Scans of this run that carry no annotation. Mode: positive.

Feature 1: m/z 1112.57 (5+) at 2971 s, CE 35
HIGH (above 25% of base peak)	779.55 932.64 951.49 952.96 958.93 959.71 1045.72 1053.62 1078.68 1094.83 1143.69 1171.91 1196.46 1201.57 1220.88 1225.04 1226.20 1253.62 1276.85 1281.82 1334.21 1335.12 1343.44 1344.08 1344.82 1438.35 1507.56 1614.08

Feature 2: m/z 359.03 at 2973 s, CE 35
HIGH (above 25% of base peak)	340.96
MID (5-25%)	268.25 269.10 270.05 271.02 287.96 327.03 358.74
LOW (below 5%)	287.13 312.88 315.01 330.11 331.09 341.95 343.13

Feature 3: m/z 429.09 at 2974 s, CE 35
HIGH (above 25% of base peak)	340.99
MID (5-25%)	358.17 358.81 411.13
LOW (below 5%)	318.89

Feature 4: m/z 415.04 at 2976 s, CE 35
HIGH (above 25% of base peak)	327.02
MID (5-25%)	344.93 396.38 397.16
LOW (below 5%)	399.09

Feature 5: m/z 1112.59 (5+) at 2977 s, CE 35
HIGH (above 25% of base peak)	932.56 951.42 953.77 958.78 969.01 1038.85 1053.34 1096.91 1143.83 1171.24 1172.35 1180.11 1196.21 1201.66 1202.56 1203.41 1224.77 1225.66 1253.64 1258.97 1277.60 1282.14 1283.36 1326.00 1332.70 1343.64 1438.42 1523.75

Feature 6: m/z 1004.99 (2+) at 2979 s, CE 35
HIGH (above 25% of base peak)	525.35 639.51 886.61 891.15 892.53 915.53 932.70 941.43 956.71 958.50 962.42 968.33 977.27 983.38 984.80 986.61 988.14 1018.97 1048.59 1094.48 1095.52 1120.72 1128.47 1148.58 1187.42 1234.94 1336.89 1510.40

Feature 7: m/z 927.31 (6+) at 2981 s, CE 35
HIGH (above 25% of base peak)	658.16 714.67 758.56 780.13 882.35 891.30 893.50 896.90 900.68 903.70 904.52 908.72 909.82 911.34 957.58 964.15 1001.12 1015.46 1062.25 1090.63 1110.74 1138.18 1144.42 1158.01 1182.13 1197.10 1201.39 1296.97

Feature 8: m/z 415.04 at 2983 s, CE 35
HIGH (above 25% of base peak)	326.97
MID (5-25%)	344.81 396.49 397.26
LOW (below 5%)	399.10

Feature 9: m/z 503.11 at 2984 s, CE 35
HIGH (above 25% of base peak)	281.16 415.06
MID (5-25%)	298.28 341.12 484.23 485.05
LOW (below 5%)	221.07 265.09 299.05 461.94 467.14 482.97

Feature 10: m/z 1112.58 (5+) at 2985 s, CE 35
HIGH (above 25% of base peak)	874.77 926.80 934.09 951.48 952.34 1015.49 1045.55 1052.91 1053.53 1079.14 1080.62 1158.47 1171.38 1172.05 1195.81 1196.63 1201.36 1213.69 1221.11 1224.83 1257.91 1281.51 1282.45 1332.29 1343.79 1437.58 1506.64 1776.27

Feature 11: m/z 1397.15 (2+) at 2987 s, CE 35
HIGH (above 25% of base peak)	1075.82 1179.91 1244.66 1271.44 1287.76 1296.57 1311.35 1335.67 1352.78 1364.66 1378.27 1379.93 1488.78 1498.81 1537.30 1568.74 1701.08 1764.17
MID (5-25%)	1206.38 1259.08 1279.70 1302.64 1316.05 1319.63 1348.63 1764.94 1874.03 1960.15

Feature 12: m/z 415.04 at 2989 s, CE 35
HIGH (above 25% of base peak)	326.94
MID (5-25%)	344.76 396.42 397.22 399.13

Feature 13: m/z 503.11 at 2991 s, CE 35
HIGH (above 25% of base peak)	281.02
MID (5-25%)	221.14 298.75 341.14 415.11 484.41 485.20
LOW (below 5%)	265.02 389.03 444.03 483.12

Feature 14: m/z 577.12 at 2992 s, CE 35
HIGH (above 25% of base peak)	221.18 355.10 463.23 517.14 558.04 559.08
MID (5-25%)	249.05 267.01 281.02 297.35 415.11 462.03 480.99 483.24 489.36 518.12 530.28 531.16 533.01 535.98 538.35 540.27 541.10 548.52 557.18 560.02 568.13 577.03

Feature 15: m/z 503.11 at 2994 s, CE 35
HIGH (above 25% of base peak)	281.05 415.18
MID (5-25%)	220.97 298.75 341.16 484.29 485.05
LOW (below 5%)	388.73 444.06 467.11

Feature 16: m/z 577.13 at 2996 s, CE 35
HIGH (above 25% of base peak)	221.04 281.08 355.14 517.91 559.18
MID (5-25%)	311.09 401.19 413.17 415.03 430.22 439.53 463.15 478.91 483.08 489.00 503.30 517.19 528.23 530.48 533.22 534.23 540.67 541.55 549.21 556.92 558.23 559.99 567.40

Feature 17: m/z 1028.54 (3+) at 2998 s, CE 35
HIGH (above 25% of base peak)	1006.01 1006.87 1106.28 1260.79 1261.42
MID (5-25%)	756.03 829.26 944.31 962.90 966.18 969.03 982.70 987.70 1001.67 1008.99 1009.76 1011.09 1050.04 1064.52 1073.87 1163.37 1193.82 1212.42 1213.45 1362.87 1406.60 1441.90 1442.58

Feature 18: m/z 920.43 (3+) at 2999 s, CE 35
HIGH (above 25% of base peak)	757.81 806.30 843.79 883.92 894.87 899.74 902.08 902.78 1042.58 1100.75 1127.23 1136.16 1192.64 1228.34 1278.91
MID (5-25%)	807.36 831.60 863.65 876.11 879.44 897.63 903.88 999.55 1035.28 1091.76 1134.62 1219.61 1269.59

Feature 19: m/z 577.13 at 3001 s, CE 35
HIGH (above 25% of base peak)	221.24 281.09 355.24 463.03 482.94 518.32 558.23 559.16
MID (5-25%)	267.15 396.64 401.20 406.64 415.12 480.59 489.18 510.32 514.07 517.50 519.31 529.24 531.16 533.17 538.85 540.42 541.24 557.18 569.14 576.79

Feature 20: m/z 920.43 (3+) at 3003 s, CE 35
HIGH (above 25% of base peak)	489.47 511.52 771.06 784.61 800.08 831.84 876.39 900.64 902.52 906.32 962.92 999.59 1035.11 1041.19 1043.69 1044.53 1100.69 1127.63 1136.16 1169.27 1183.64 1193.09 1210.69 1228.30
MID (5-25%)	823.82 870.87 960.48 970.34

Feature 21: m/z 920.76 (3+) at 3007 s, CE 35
HIGH (above 25% of base peak)	903.25 1035.27 1136.45 1192.54 1279.40
MID (5-25%)	489.42 634.41 671.46 673.33 770.69 843.87 891.96 898.79 900.16 901.99 904.00 985.15 1002.63 1009.11 1021.75 1100.87 1119.49 1183.83 1193.27 1228.00 1228.87 1250.52 1251.46

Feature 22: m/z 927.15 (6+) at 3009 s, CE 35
HIGH (above 25% of base peak)	780.14 812.90 827.64 900.05 905.48 908.87 909.73 915.53 1047.31 1047.93 1056.39 1120.88 1138.63 1178.07 1179.01 1181.89 1201.36 1234.10
MID (5-25%)	594.57 698.99 811.85 886.61 904.09 910.74 961.01 1049.03 1193.34 1196.60

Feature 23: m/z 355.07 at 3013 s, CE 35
HIGH (above 25% of base peak)	267.02
MID (5-25%)	284.91
LOW (below 5%)	339.14

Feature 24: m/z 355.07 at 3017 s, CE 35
HIGH (above 25% of base peak)	267.03
MID (5-25%)	285.01
LOW (below 5%)	339.08

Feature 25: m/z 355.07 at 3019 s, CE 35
HIGH (above 25% of base peak)	267.02
MID (5-25%)	284.90
LOW (below 5%)	339.17

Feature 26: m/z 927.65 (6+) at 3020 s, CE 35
HIGH (above 25% of base peak)	758.46 780.14 780.81 836.90 858.73 882.47 900.25 903.71 911.43 951.29 957.54 968.78 973.32 997.45 1009.16 1009.84 1033.80 1111.05 1138.17 1139.01 1144.57 1175.92 1179.62 1192.68 1196.57 1200.97 1201.79
MID (5-25%)	904.53

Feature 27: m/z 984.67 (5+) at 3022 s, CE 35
HIGH (above 25% of base peak)	928.41 932.35 966.06 966.98 1007.61 1013.74 1051.21 1237.74 1242.78
MID (5-25%)	639.90 848.25 911.98 938.11 945.54 954.74 956.14 971.78 1080.15 1116.00 1141.17 1155.90 1159.17 1165.41 1193.61 1205.44 1236.71 1243.74 1914.79

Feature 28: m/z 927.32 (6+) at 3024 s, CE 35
HIGH (above 25% of base peak)	380.05 858.80 882.34 900.27 903.99 909.47 911.44 968.79 972.83 1016.59 1033.99 1110.85 1129.75 1158.11 1179.85 1182.25 1201.15 1201.77 1297.23
MID (5-25%)	658.36 758.51 854.06 896.54 957.50 985.44 996.90 1008.89 1048.95

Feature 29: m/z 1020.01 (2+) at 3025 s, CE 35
HIGH (above 25% of base peak)	827.71 901.56 906.07 964.56 969.98 975.65 982.40 991.94 993.20 1000.63 1001.57 1002.57 1004.58
MID (5-25%)	473.32 698.47 714.52 787.85 789.01 832.58 843.21 883.12 884.46 904.76 923.21 960.09 961.69 1267.41 1751.48

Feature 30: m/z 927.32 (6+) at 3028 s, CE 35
HIGH (above 25% of base peak)	758.73 780.73 790.95 847.04 853.52 858.40 864.58 888.62 890.69 900.09 903.84 908.11 911.18 968.47 990.07 1029.60 1048.14 1049.32 1058.96 1072.89 1110.90 1129.81 1134.21 1138.61 1157.61 1178.90 1181.90 1201.37

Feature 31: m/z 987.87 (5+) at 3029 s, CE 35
HIGH (above 25% of base peak)	932.61 967.26 1013.28 1080.39 1243.02
MID (5-25%)	529.59 873.89 886.40 894.65 898.32 923.84 925.07 931.73 935.26 960.89 968.10 975.83 1014.05 1050.92 1051.87 1086.75 1144.77 1175.77 1201.72 1236.63 1242.39 1263.08 1341.22

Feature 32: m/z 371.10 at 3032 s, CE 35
HIGH (above 25% of base peak)	355.14
MID (5-25%)	352.39 353.05
LOW (below 5%)	128.93 147.00 282.10 283.06

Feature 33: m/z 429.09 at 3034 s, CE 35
HIGH (above 25% of base peak)	341.04
MID (5-25%)	318.91 358.62 411.10

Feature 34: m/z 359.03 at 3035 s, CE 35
HIGH (above 25% of base peak)	341.05
MID (5-25%)	267.96 268.99 270.04 271.16 327.02 340.02 358.94
LOW (below 5%)	287.12 318.07 342.02 342.93

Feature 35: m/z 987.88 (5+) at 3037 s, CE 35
HIGH (above 25% of base peak)	911.34 929.42 932.57 941.72 947.15 968.80 969.65 1014.02 1080.20 1113.49 1190.77 1242.71 1243.57
MID (5-25%)	790.69 907.35 933.34 951.82 953.14 966.43 1039.31 1058.51 1068.75 1074.83 1086.71 1198.72 1208.64 1313.93 1435.82

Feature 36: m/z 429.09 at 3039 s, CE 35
HIGH (above 25% of base peak)	341.01
MID (5-25%)	358.46 410.84
LOW (below 5%)	318.99

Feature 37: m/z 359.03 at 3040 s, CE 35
HIGH (above 25% of base peak)	340.98
MID (5-25%)	268.27 269.25 270.13 271.02 326.99 358.72
LOW (below 5%)	318.14 342.05 343.19

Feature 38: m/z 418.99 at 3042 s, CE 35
HIGH (above 25% of base peak)	330.08 401.03
MID (5-25%)	325.01 328.09 329.16 331.07 358.28 377.80 383.24 399.47 400.41 402.01 403.11 418.90
LOW (below 5%)	305.36 339.24 347.08 351.22 355.21 359.22 359.92 361.29 373.25 375.21 376.59 381.23

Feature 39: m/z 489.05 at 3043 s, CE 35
HIGH (above 25% of base peak)	401.14
MID (5-25%)	417.90 453.16 470.45 471.11
LOW (below 5%)	374.89 430.01 443.29 444.48 469.25 472.09

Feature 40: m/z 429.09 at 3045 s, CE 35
HIGH (above 25% of base peak)	341.05
MID (5-25%)	318.97 358.70 411.07

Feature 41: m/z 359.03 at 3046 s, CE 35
HIGH (above 25% of base peak)	341.16
MID (5-25%)	267.98 269.10 270.03 271.06 288.04 326.88 340.52 342.12 343.02 358.78
LOW (below 5%)	265.11 331.20 339.04

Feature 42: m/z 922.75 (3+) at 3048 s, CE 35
HIGH (above 25% of base peak)	597.21 627.58 808.65 809.50 826.65 863.10 863.83 876.94 887.51 896.48 901.94 904.04 904.97 951.43 962.07 1103.95 1112.48 1131.63 1158.78 1180.87 1186.76 1189.76 1199.42 1231.14 1232.28 1253.81 1258.64 1267.63

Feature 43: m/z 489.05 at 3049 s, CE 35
HIGH (above 25% of base peak)	401.04
MID (5-25%)	470.35 471.19
LOW (below 5%)	429.16 430.01 447.93

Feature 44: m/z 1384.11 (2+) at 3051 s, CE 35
HIGH (above 25% of base peak)	514.72 894.54 914.25 1068.80 1118.34 1206.22 1271.54 1273.81 1290.10 1325.30 1347.62 1600.30 1628.40 1812.98 1871.68 1935.15
MID (5-25%)	913.53 997.67 1202.16 1476.21 1638.36

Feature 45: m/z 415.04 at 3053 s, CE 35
HIGH (above 25% of base peak)	327.00
MID (5-25%)	344.73 396.38 397.14
LOW (below 5%)	399.07

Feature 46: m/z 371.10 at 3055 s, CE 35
HIGH (above 25% of base peak)	355.14
MID (5-25%)	146.85 282.29 353.14
LOW (below 5%)	281.18 326.99 329.95 352.41

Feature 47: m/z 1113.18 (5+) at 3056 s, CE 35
HIGH (above 25% of base peak)	932.72 952.22 959.06 1038.56 1045.87 1047.50 1048.70 1053.73 1083.35 1092.94 1099.96 1171.71 1174.94 1189.98 1201.72 1202.59 1221.06 1224.55 1225.16 1251.28 1253.83 1258.44 1267.29 1277.43 1282.10 1343.73 1389.97 1438.82

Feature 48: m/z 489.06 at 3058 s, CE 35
HIGH (above 25% of base peak)	401.06
MID (5-25%)	429.94 447.87 470.29 471.11
LOW (below 5%)	374.94 389.42 429.00 443.07 453.19

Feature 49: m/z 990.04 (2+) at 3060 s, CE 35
HIGH (above 25% of base peak)	457.41 741.44 840.12 840.83 927.49 953.55 971.77 1026.47 1139.42 1165.80 1238.51 1423.66 1522.68 1523.96
MID (5-25%)	556.43 627.60 796.52 814.38 910.50 917.42 930.61 954.48 1008.75 1052.67 1121.62 1207.35 1424.86 1686.06

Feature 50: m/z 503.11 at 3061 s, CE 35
HIGH (above 25% of base peak)	280.98
MID (5-25%)	221.19 341.14 367.03 415.18 456.90 467.10 484.26 485.02
LOW (below 5%)	265.05 298.59 409.01 414.55 440.21

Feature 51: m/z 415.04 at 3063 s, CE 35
HIGH (above 25% of base peak)	326.99
MID (5-25%)	344.93 396.31 397.19
LOW (below 5%)	320.93 399.03

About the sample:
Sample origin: Homo sapiens
MS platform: Thermo LTQ XL
Study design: In-gel proteomic characterization of pooled exercise-induced sweat to deepen coverage of the sweat protein content. Pooled sweat was separated on two SDS-PAGE gels with different loading (peptide-based vs protein-based), and gel slices were analysed.
This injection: fraction: gel slice G; material: sweat; treatment: exercise on treadmill; method: gel loaded with 2ug_Protein; chromatography: Reversed phase; Easy-Spray PepMap 50µm x 150µm, 100Å, 2µm
Study: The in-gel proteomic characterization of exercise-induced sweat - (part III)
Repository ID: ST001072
